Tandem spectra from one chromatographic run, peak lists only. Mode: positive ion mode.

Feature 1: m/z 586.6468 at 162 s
DOMINANT (60-100%): 584.9877; 584.6519; 177.1115; 133.0848
MAJOR (25-60%): 221.1376; 188.1027; 166.0888; 144.0752
MINOR (5-25%): 569.3141; 558.0201; 525.2899; 277.0950; 210.1165; 89.0576

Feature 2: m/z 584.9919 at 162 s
DOMINANT (60-100%): 177.1113; 133.0847
MAJOR (25-60%): 584.9888; 166.0894; 144.0752
MINOR (5-25%): 569.3140; 393.2105; 349.1837; 277.0961; 221.1383; 210.1170; 188.1025; 182.0584; 175.0985; 146.0933; 124.0789; 102.0656; 89.0583

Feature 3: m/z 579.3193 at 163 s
DOMINANT (60-100%): 133.0843
MAJOR (25-60%): 177.1116
MINOR (5-25%): 283.1748; 221.1374; 175.0957; 166.0897; 146.0924; 144.0747; 134.0886; 131.0671; 124.0798; 117.0904; 102.0666; 89.0589; 87.0429
TRACE (0-5%): 481.2548; 188.1041; 178.1170

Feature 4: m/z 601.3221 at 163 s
DOMINANT (60-100%): 599.6642; 599.3297; 177.1116; 133.0847
MAJOR (25-60%): 188.1036; 166.0886; 144.0768
MINOR (5-25%): 232.1275; 221.1376; 210.1152; 199.0943; 138.0301; 134.0883; 89.0580

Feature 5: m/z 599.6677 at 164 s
DOMINANT (60-100%): 177.1112; 133.0847
MAJOR (25-60%): 599.6621; 221.1368; 166.0893; 144.0756
MINOR (5-25%): 569.3184; 525.2897; 481.2605; 393.2133; 375.1988; 349.1826; 283.1760; 188.1033; 146.0938; 124.0802; 102.0643; 89.0588

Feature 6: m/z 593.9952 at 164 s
DOMINANT (60-100%): 133.0844
MAJOR (25-60%): 177.1110; 89.0575
MINOR (5-25%): 283.1772; 221.1375; 188.1040; 178.1141; 146.0928; 144.0764; 134.0866; 131.0674; 124.0794; 102.0660; 87.0423
TRACE (0-5%): 239.1486; 210.1185; 166.0878; 111.0718

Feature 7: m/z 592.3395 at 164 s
DOMINANT (60-100%): 133.0847
MAJOR (25-60%): 177.1110; 89.0579
MINOR (5-25%): 283.1749; 221.1376; 174.0727; 166.0878; 155.0981; 146.0932; 144.0763; 124.0803; 117.0897; 102.0665; 87.0423
TRACE (0-5%): 525.2895; 481.2618; 131.0679; 113.0589

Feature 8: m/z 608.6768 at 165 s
DOMINANT (60-100%): 133.0847
MAJOR (25-60%): 177.1118; 89.0584
MINOR (5-25%): 330.0964; 283.1725; 239.1508; 221.1386; 218.0951; 199.0929; 188.1027; 178.1192; 166.0874; 146.0931; 144.0760; 134.0881; 124.0816; 113.0574; 102.0683

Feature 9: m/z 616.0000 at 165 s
DOMINANT (60-100%): 177.1116; 133.0844
MINOR (5-25%): 614.3336; 614.0085; 613.3383; 569.3172; 525.2912; 393.2091; 349.1856; 232.1297; 221.1380; 210.1169; 188.1023; 166.0887; 146.0930; 144.0749; 124.0796; 89.0579

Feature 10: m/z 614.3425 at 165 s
DOMINANT (60-100%): 177.1112; 133.0847
MAJOR (25-60%): 221.1371
MINOR (5-25%): 614.3398; 569.3184; 525.2902; 437.2297; 393.2086; 305.1573; 283.1740; 210.1155; 188.1042; 166.0899; 146.0931; 144.0777; 124.0795; 102.0667; 89.0576

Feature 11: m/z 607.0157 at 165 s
DOMINANT (60-100%): 177.1110; 133.0846
MAJOR (25-60%): 89.0575
MINOR (5-25%): 482.2627; 330.1055; 283.1816; 221.1400; 188.1059; 144.0717; 134.0893; 131.0703; 113.0599; 102.0655; 87.0409
TRACE (0-5%): 359.1996; 180.1015; 146.0916; 124.0779

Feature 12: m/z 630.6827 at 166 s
DOMINANT (60-100%): 177.1109; 133.0851
MAJOR (25-60%): 630.6872; 221.1382; 144.0753; 89.0585
MINOR (5-25%): 613.3450; 525.2881; 481.2653; 437.2329; 393.2087; 210.1153; 188.1037; 166.0905; 146.0938; 134.0898; 124.0803; 102.0662

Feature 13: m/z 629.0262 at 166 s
DOMINANT (60-100%): 177.1118; 133.0848
MAJOR (25-60%): 221.1398; 89.0576
MINOR (5-25%): 613.3307; 569.3059; 525.2844; 437.2357; 393.2101; 283.1743; 188.1028; 178.1133; 168.1053; 166.0885; 146.0927; 144.0764; 102.0666; 87.0430

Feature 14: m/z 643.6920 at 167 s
DOMINANT (60-100%): 177.1111; 133.0847
MAJOR (25-60%): 602.0259; 221.1384; 166.0885; 144.0759
MINOR (5-25%): 643.6920; 639.3546; 437.2315; 309.1939; 283.1730; 233.0696; 232.1297; 210.1157; 188.1033; 175.0955; 124.0786; 89.0576

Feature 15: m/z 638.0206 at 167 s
DOMINANT (60-100%): 177.1114; 133.0847
MINOR (5-25%): 613.3347; 602.0170; 481.2650; 437.2339; 283.1748; 221.1376; 199.0951; 175.0946; 146.0925; 144.0783; 134.0884; 131.0739; 124.0782; 117.0892; 102.0636; 89.0569

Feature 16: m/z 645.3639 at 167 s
DOMINANT (60-100%): 177.1110; 133.0842
MAJOR (25-60%): 221.1362; 89.0585
MINOR (5-25%): 645.3639; 613.3481; 569.3163; 437.2352; 349.1844; 305.1517; 283.1776; 210.1165; 199.0963; 188.1016; 166.0861; 146.0919; 144.0713; 87.0433

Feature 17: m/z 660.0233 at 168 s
DOMINANT (60-100%): 177.1121; 133.0847
MAJOR (25-60%): 221.1393; 210.1192; 144.0762; 89.0602
MINOR (5-25%): 658.3670; 613.3416; 602.0265; 435.2259; 283.1791; 265.1643; 188.1049; 175.0934; 166.0873; 147.0390; 131.0727; 87.0413

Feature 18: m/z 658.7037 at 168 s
DOMINANT (60-100%): 177.1121; 133.0850
MAJOR (25-60%): 221.1371; 89.0568
MINOR (5-25%): 481.2638; 437.2358; 419.2269; 331.1721; 283.1721; 265.1637; 239.1502; 199.0968; 188.0994; 175.0947; 166.0907; 146.0930; 144.0748; 113.0596

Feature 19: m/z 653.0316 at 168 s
DOMINANT (60-100%): 177.1114; 133.0845
MAJOR (25-60%): 221.1350; 89.0567
MINOR (5-25%): 622.0201; 283.1739; 243.1206; 201.1137; 185.0602; 178.1106; 160.0463; 134.0882; 131.0695; 124.0779; 117.0891; 113.0591; 102.0709; 87.0424

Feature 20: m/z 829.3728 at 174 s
DOMINANT (60-100%): 250.1549
MINOR (5-25%): 723.3420; 338.1897; 310.1965; 293.1306; 251.1589; 120.0805
TRACE (0-5%): 724.3441; 356.2061; 146.0601

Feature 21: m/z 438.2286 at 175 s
DOMINANT (60-100%): 130.0647
MINOR (5-25%): 435.3603; 417.3499; 402.2155; 349.2009; 339.2178; 309.1671; 291.1685; 270.1900; 249.1550; 237.1140; 169.0887; 166.0876; 159.1180; 133.0616; 126.0904; 124.0609; 121.1008

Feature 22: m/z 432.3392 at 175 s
DOMINANT (60-100%): 414.3365
MAJOR (25-60%): 416.3525; 415.3406
MINOR (5-25%): 417.3412; 414.2870; 273.2200; 255.2092
TRACE (0-5%): 398.3405; 181.1167; 161.1283; 147.1168; 112.0717

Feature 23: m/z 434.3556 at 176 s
DOMINANT (60-100%): 416.3519; 414.3358
MAJOR (25-60%): 415.3372
MINOR (5-25%): 417.3552; 399.3386; 398.3413; 398.2974; 274.2258; 255.2117; 253.0788; 201.1655; 175.1440; 161.1334; 147.1118; 140.0661; 130.0633; 112.0742; 109.1003

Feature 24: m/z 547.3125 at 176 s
DOMINANT (60-100%): 424.2600; 301.1897; 299.1758
MAJOR (25-60%): 426.2731; 300.1818
MINOR (5-25%): 494.0047; 427.2747; 425.2615; 422.2458; 302.1958; 166.0837
TRACE (0-5%): 424.1883; 303.1631; 131.9711

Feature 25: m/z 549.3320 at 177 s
DOMINANT (60-100%): 426.2749; 424.2615; 301.1912
MAJOR (25-60%): 425.2632
MINOR (5-25%): 427.2795; 302.1945; 300.1843; 299.1755; 166.0846
TRACE (0-5%): 301.1487; 126.0910

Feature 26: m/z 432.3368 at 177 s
DOMINANT (60-100%): 414.3382
MINOR (5-25%): 416.3487; 415.3391; 255.2100; 161.1329; 112.0753
TRACE (0-5%): 273.2219

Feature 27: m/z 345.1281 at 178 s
DOMINANT (60-100%): 201.0456
MAJOR (25-60%): 166.0766
MINOR (5-25%): 203.0430; 202.0506; 167.0804; 165.0687
TRACE (0-5%): 193.0768

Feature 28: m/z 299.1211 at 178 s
DOMINANT (60-100%): 133.0633; 107.0475
MINOR (5-25%): 245.0980; 217.1024; 145.0628; 134.0677; 108.0524; 105.0692; 103.0545
TRACE (0-5%): 248.0837; 233.0928; 220.0853; 159.0813; 115.0528

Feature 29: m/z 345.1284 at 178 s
DOMINANT (60-100%): 201.0465; 166.0773
MAJOR (25-60%): 203.0436; 165.0691
MINOR (5-25%): 202.0496; 167.0812

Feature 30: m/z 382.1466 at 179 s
DOMINANT (60-100%): 182.0488
MAJOR (25-60%): 250.1126; 194.0502
MINOR (5-25%): 251.1128; 183.0513

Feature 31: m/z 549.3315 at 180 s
DOMINANT (60-100%): 300.1830
MAJOR (25-60%): 299.1752
MINOR (5-25%): 426.2714; 425.2677; 424.2600; 301.1864

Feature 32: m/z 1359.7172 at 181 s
DOMINANT (60-100%): 437.3053
MAJOR (25-60%): 481.2955; 455.3166; 453.3001; 438.3084; 435.2899; 391.3000; 235.1334; 201.1632
MINOR (5-25%): 499.3060; 483.3114; 465.3025; 456.3212; 439.3180; 419.2935; 409.3116; 203.1789; 187.1479

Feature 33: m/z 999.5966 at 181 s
DOMINANT (60-100%): 437.3063
MAJOR (25-60%): 481.2943; 455.3160; 453.3006; 438.3102; 419.2955; 409.3123; 391.3023; 235.1336; 203.1793; 201.1634; 189.1626; 187.1467
MINOR (5-25%): 435.2887; 191.1796; 191.1427; 175.1457; 173.1333

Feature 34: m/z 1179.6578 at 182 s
DOMINANT (60-100%): 455.3144; 437.3051
MAJOR (25-60%): 481.2961; 456.3201; 453.2971; 438.3105; 435.2892; 419.2933; 409.3098; 391.3002; 201.1644; 187.1479
MINOR (5-25%): 499.3069; 482.3000; 471.3112; 451.2857; 392.3048; 203.1781

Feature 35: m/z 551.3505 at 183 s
DOMINANT (60-100%): 426.2744; 301.1909; 300.1830
MAJOR (25-60%): 427.2785; 299.1752
MINOR (5-25%): 549.3433; 428.2791; 425.2656; 424.2621; 302.1960
TRACE (0-5%): 166.0861

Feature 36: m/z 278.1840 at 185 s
DOMINANT (60-100%): 233.1324; 218.1085; 191.0851
MAJOR (25-60%): 205.1013; 204.0923; 203.0853; 179.0846; 178.0771; 155.0849; 117.0684; 105.0687
MINOR (5-25%): 234.1351; 219.1118; 217.1012; 193.1004; 192.0914; 129.0684; 91.0527

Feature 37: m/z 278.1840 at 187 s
DOMINANT (60-100%): 218.1091; 191.0851
MAJOR (25-60%): 233.1325; 205.1002; 204.0924; 203.0851; 192.0903; 179.0848; 178.0775; 155.0845; 117.0688; 105.0687
MINOR (5-25%): 234.1365; 217.1017; 193.1002; 129.0684; 115.0529; 91.0524

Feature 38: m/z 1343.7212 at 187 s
DOMINANT (60-100%): 437.3056
MAJOR (25-60%): 456.3217; 455.3151; 419.3051; 409.3090; 391.2990; 155.0730
MINOR (5-25%): 483.3139; 465.3001; 439.3138; 438.3098; 420.3048; 393.3177; 371.2567; 203.1830; 201.1586; 191.1432; 173.1321

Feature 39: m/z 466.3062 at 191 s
DOMINANT (60-100%): 412.2852; 337.2540
MAJOR (25-60%): 338.2585; 319.2419; 227.1788; 227.1451; 213.1639; 209.1317; 199.1457
MINOR (5-25%): 413.2878; 320.2485; 295.2422; 225.1659; 187.1496; 161.1335; 159.1183; 158.0799; 145.1010

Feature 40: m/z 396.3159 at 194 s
DOMINANT (60-100%): 394.3148; 349.1151; 337.1867; 323.0247; 251.0610; 201.1610; 99.0990; 98.0950; 91.0543
MAJOR (25-60%): 163.1559

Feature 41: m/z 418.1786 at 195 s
DOMINANT (60-100%): 244.0953
MAJOR (25-60%): 289.1281
MINOR (5-25%): 290.1314; 245.0993; 243.0856; 130.0637

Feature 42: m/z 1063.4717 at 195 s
DOMINANT (60-100%): 445.2941
MAJOR (25-60%): 446.2989
MINOR (5-25%): 607.3470; 427.2847; 331.2276; 325.1131; 295.1007; 163.0594; 145.0486
TRACE (0-5%): 332.2266

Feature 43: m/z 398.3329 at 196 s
DOMINANT (60-100%): 396.3256
MINOR (5-25%): 115.9605; 98.0939

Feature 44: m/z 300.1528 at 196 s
DOMINANT (60-100%): 169.0639; 141.0691
MAJOR (25-60%): 215.0698; 197.0583
MINOR (5-25%): 187.0734; 170.0671; 149.0602; 142.0736; 138.0898; 131.0462; 112.0720; 103.0533
TRACE (0-5%): 173.0576; 115.0504

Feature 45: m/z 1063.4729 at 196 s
DOMINANT (60-100%): 445.2947
MINOR (5-25%): 608.3461; 607.3427; 446.2975; 427.2873; 331.2257; 325.1116; 295.1006; 163.0608; 145.0476
TRACE (0-5%): 447.2995

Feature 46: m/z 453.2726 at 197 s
DOMINANT (60-100%): 416.1494; 351.2547
MAJOR (25-60%): 434.1567; 393.2686; 375.2510; 352.2548; 293.1571; 279.1153; 249.0645; 211.1492; 187.1470; 181.1049; 173.1342; 171.1194; 153.0526; 145.0989; 135.1125; 109.0988

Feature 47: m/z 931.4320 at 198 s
DOMINANT (60-100%): 445.2930
MINOR (5-25%): 447.3025; 446.2990; 446.2354; 427.2793; 409.2691; 373.2505; 331.2262; 295.2122; 227.1393; 189.1290; 163.0584; 155.0676
TRACE (0-5%): 417.1825; 337.1133; 283.1063; 165.0936; 120.0705

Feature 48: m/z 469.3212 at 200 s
DOMINANT (60-100%): 201.1629; 199.1481; 187.1480; 185.1311; 159.1148; 145.1001
MAJOR (25-60%): 405.3164; 219.1729; 213.1646; 203.1428; 189.1620; 175.1469; 173.1316; 133.0986; 131.0851; 121.0987; 119.0848; 107.0831

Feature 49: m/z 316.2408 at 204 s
DOMINANT (60-100%): 85.0268
MAJOR (25-60%): 144.1002
MINOR (5-25%): 257.1740; 224.1280; 173.1570; 155.1401; 129.0753; 121.1000; 95.0861
TRACE (0-5%): 144.0756; 131.0489

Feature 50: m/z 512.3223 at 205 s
DOMINANT (60-100%): 184.0718
MINOR (5-25%): 185.0798; 124.9971; 104.1053
TRACE (0-5%): 494.3208

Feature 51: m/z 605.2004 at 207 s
DOMINANT (60-100%): 480.1303
MAJOR (25-60%): 481.1321
MINOR (5-25%): 605.2088; 603.2015; 406.0891; 328.0757; 315.0505; 123.0440
TRACE (0-5%): 180.1063; 126.0939

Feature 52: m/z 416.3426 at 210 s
DOMINANT (60-100%): 398.3404; 273.2205; 255.2110; 161.1318
MINOR (5-25%): 399.3462; 274.2242; 256.2148; 215.1809; 213.1608; 173.1311; 163.1122; 162.1327; 159.1154; 147.1152; 145.0991; 135.1144; 126.1264; 114.0910

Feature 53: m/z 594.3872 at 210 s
DOMINANT (60-100%): 306.1543
MAJOR (25-60%): 304.1392
MINOR (5-25%): 307.1585; 288.1460; 161.1334; 149.1331; 147.1148; 144.0997; 135.1136; 121.1007; 107.0839; 105.0685; 93.0690; 84.0794
TRACE (0-5%): 246.1377; 119.0846; 109.0995; 108.0895

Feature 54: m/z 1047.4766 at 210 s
DOMINANT (60-100%): 429.3003
MAJOR (25-60%): 591.3533; 430.3016
MINOR (5-25%): 592.3458; 477.2809; 431.3041; 411.2871; 316.2426; 315.2296; 297.2245; 295.1022; 163.0611
TRACE (0-5%): 259.0808; 183.1375; 155.0684; 145.0492

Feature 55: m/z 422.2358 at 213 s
DOMINANT (60-100%): 130.0639
MAJOR (25-60%): 180.1005; 168.1002
MINOR (5-25%): 293.1850; 131.0665; 108.0790
TRACE (0-5%): 295.1460; 150.0878

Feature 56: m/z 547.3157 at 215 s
DOMINANT (60-100%): 422.2430
MAJOR (25-60%): 255.1485
MINOR (5-25%): 423.2447; 362.2242; 256.1517

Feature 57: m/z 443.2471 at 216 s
DOMINANT (60-100%): 137.0686
MINOR (5-25%): 426.2268; 425.2774; 408.2175; 357.2033; 339.1999; 309.1792; 288.1223; 287.1378; 283.1732; 270.1091; 242.1180; 189.1286; 149.0952; 138.0743; 125.0697; 108.0420; 99.0514

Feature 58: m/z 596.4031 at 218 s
DOMINANT (60-100%): 306.1544
MAJOR (25-60%): 304.1366; 144.0998
MINOR (5-25%): 307.1546; 305.1549; 288.1423; 246.1356; 197.1312; 180.1011; 163.1447; 149.1291; 137.1292; 135.1187; 131.0834; 121.0965; 107.0809; 95.0818; 84.0804

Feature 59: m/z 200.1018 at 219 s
DOMINANT (60-100%): 109.0510
MINOR (5-25%): 185.0825; 155.0864; 108.0432; 107.0699; 106.0645
TRACE (0-5%): 196.0705; 167.0748; 108.0770

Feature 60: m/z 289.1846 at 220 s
DOMINANT (60-100%): 258.1719; 243.1488; 228.1261; 199.0857
MAJOR (25-60%): 259.1428; 257.1627; 229.1311; 213.1030
MINOR (5-25%): 260.1531; 244.1500; 242.1367; 241.1386; 231.1542; 230.1427; 227.1162; 215.1538; 214.1063; 200.0923

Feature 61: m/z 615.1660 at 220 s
DOMINANT (60-100%): 180.1011
MAJOR (25-60%): 556.1647
MINOR (5-25%): 582.1682; 578.3701; 557.1624; 380.2516; 333.1367; 313.1088; 298.0798; 293.1843; 287.1504; 271.1104; 213.1683; 209.0855; 183.1034; 149.1004; 123.1155; 117.0717

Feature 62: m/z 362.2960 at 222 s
DOMINANT (60-100%): 270.2408
MAJOR (25-60%): 91.0520
MINOR (5-25%): 357.2267; 339.2190; 337.1977; 317.1991; 271.2460; 271.2203; 123.1196; 119.0837

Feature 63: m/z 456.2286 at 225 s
DOMINANT (60-100%): 303.1954
MAJOR (25-60%): 285.1849; 147.0794
MINOR (5-25%): 304.1956; 286.1866; 257.1913; 205.1242; 189.1243; 187.1105; 175.1102; 165.0882; 161.0949; 159.0784; 149.0944; 135.0785; 133.0976; 119.0851; 109.1017

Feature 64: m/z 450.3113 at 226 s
DOMINANT (60-100%): 414.2998; 339.2678; 201.1627
MAJOR (25-60%): 321.2582; 215.1790; 175.1480; 161.1304; 158.0792
MINOR (5-25%): 415.3010; 229.1549; 213.1640; 199.1489; 189.1643; 185.1315; 177.1248; 147.1151; 135.1155; 133.0987

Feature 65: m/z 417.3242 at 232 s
DOMINANT (60-100%): 289.1570; 130.0627
MAJOR (25-60%): 301.1564; 229.1335
MINOR (5-25%): 382.3212; 381.3143; 302.1510; 290.1550; 285.1228; 255.2088; 230.1352; 213.1591; 199.1475; 161.1313; 152.0699; 145.0996; 131.0695; 119.0834

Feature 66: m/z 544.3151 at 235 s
DOMINANT (60-100%): 490.2946; 337.2500
MAJOR (25-60%): 491.2998; 319.2383; 236.0908; 227.1426; 213.1606; 199.1457
MINOR (5-25%): 338.2570; 320.2456; 295.2428; 293.2261; 237.0957; 227.1800; 218.0839; 209.1340; 185.1296; 161.1323

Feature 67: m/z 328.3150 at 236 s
DOMINANT (60-100%): 188.1642; 186.2177
MAJOR (25-60%): 175.0429
MINOR (5-25%): 215.1713; 189.1719; 187.2223; 186.1464; 179.1086

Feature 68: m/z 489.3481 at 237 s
DOMINANT (60-100%): 205.1581
MAJOR (25-60%): 407.3342; 219.1733; 201.1635; 189.1638; 187.1479
MINOR (5-25%): 453.3354; 425.3435; 215.1776; 207.1747; 206.1607; 177.1605; 175.1479; 163.1486; 161.1326; 159.1148; 145.0994; 133.0993

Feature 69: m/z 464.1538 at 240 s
DOMINANT (60-100%): 270.1413
MAJOR (25-60%): 296.1562; 282.1426; 271.1375; 268.1238; 256.1250
MINOR (5-25%): 387.1892; 386.1852; 332.2599; 298.1622; 298.1390; 297.1637; 258.1325; 257.1315; 254.1114; 201.0787; 184.0721; 149.0944

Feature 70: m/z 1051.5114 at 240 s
DOMINANT (60-100%): 433.3311; 415.3212
MAJOR (25-60%): 416.3260; 295.1011; 289.2153; 163.0589
MINOR (5-25%): 595.3854; 434.3322; 397.3217; 325.1116; 290.2192; 272.2081; 271.2061; 259.0859; 145.0481; 115.0386; 97.0261; 85.0244

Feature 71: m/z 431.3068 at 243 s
DOMINANT (60-100%): 271.2057; 133.0632
MAJOR (25-60%): 289.2147; 253.1956
MINOR (5-25%): 413.3069; 395.3008; 282.2323; 281.2234; 273.2187; 272.2065; 255.2101; 254.1971; 213.1618; 173.1318; 161.1309; 159.1168; 147.1155; 135.1177

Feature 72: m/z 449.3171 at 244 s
DOMINANT (60-100%): 271.2052
MAJOR (25-60%): 289.2137; 253.1955
MINOR (5-25%): 413.3018; 346.1635; 290.2189; 287.1993; 272.2067; 269.1864; 254.1966; 173.1308; 160.0748; 159.1157; 147.1167; 145.0974; 133.1027; 133.0569; 123.0789

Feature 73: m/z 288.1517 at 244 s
DOMINANT (60-100%): 138.0900; 135.0433
MINOR (5-25%): 218.8677; 157.1012; 152.1016; 145.0682; 143.0880; 136.0467
TRACE (0-5%): 229.1288

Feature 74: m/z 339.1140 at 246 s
DOMINANT (60-100%): 177.0538; 147.0434
MAJOR (25-60%): 255.1001; 223.0757; 145.0279
MINOR (5-25%): 259.0995; 224.0814; 217.1411; 211.0649; 195.0796; 189.0506; 161.0542; 149.0596; 148.0450; 131.0494; 119.0820; 119.0451; 117.0321

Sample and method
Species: Homo sapiens and Solanum lycopersicum mixture
Acquired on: maXis
Preparation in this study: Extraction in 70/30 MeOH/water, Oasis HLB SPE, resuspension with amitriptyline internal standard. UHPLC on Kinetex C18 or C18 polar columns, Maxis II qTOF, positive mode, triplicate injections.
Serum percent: 50
Extract: 70/30 methanol/water, SPE Oasis HLB
Material: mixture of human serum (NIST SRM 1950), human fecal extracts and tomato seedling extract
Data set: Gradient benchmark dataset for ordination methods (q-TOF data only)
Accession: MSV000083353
